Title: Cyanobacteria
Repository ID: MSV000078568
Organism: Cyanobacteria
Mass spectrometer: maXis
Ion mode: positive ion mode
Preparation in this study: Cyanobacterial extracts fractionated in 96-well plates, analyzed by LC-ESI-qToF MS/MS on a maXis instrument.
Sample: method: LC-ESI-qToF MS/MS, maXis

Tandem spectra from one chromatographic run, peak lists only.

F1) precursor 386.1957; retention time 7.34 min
180.097:7 209.087:7 299.154:7 315.234:8 323.092:7 347.071:9 350.221:100 351.224:12 352.218:29 353.230:8

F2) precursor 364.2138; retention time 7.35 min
149.134:14 218.910:12 246.136:12 279.195:17 286.243:15 305.939:12 328.242:100 329.247:22 330.238:21 364.218:79

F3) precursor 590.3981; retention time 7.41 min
306.204:5 348.215:2 414.261:26 415.260:7 446.284:3 447.294:4 558.374:10 559.388:3 572.164:2 590.402:100

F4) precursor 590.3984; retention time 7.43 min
132.054:4 188.096:4 306.209:6 414.261:25 415.261:7 434.209:4 446.287:5 557.648:4 558.371:11 590.402:100

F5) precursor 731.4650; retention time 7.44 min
134.095:12 220.081:13 248.202:18 293.109:10 455.323:60 456.328:38 533.168:10 570.385:34 571.385:16 731.471:100

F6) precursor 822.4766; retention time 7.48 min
128.108:17 156.105:21 188.106:19 226.945:12 467.263:23 468.269:14 495.267:26 497.269:15 580.316:17 822.481:100

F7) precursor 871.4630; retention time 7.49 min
388.232:16 501.307:10 661.361:6 743.349:5 744.368:5 745.336:5 867.467:100 868.471:73 869.482:18 871.461:16

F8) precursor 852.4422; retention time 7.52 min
117.056:64 171.146:70 257.148:61 360.144:60 437.823:63 439.222:100 447.256:60 458.079:69 682.389:72 782.942:63

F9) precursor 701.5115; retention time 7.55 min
226.970:5 311.348:5 425.201:5 438.290:5 542.344:8 543.356:6 559.167:6 690.477:5 697.855:6 701.516:100

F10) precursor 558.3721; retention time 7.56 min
235.079:7 292.185:9 305.066:6 395.247:6 410.265:7 441.721:6 442.291:8 443.302:14 556.792:6 558.377:100

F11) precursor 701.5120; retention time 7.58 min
105.075:3 230.128:3 401.289:3 415.275:3 458.335:3 472.248:3 559.317:3 672.072:3 673.182:3 701.517:100

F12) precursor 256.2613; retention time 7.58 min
115.051:5 160.976:4 163.147:5 177.113:4 184.980:5 197.021:5 216.946:5 216.988:5 233.166:5 256.264:100
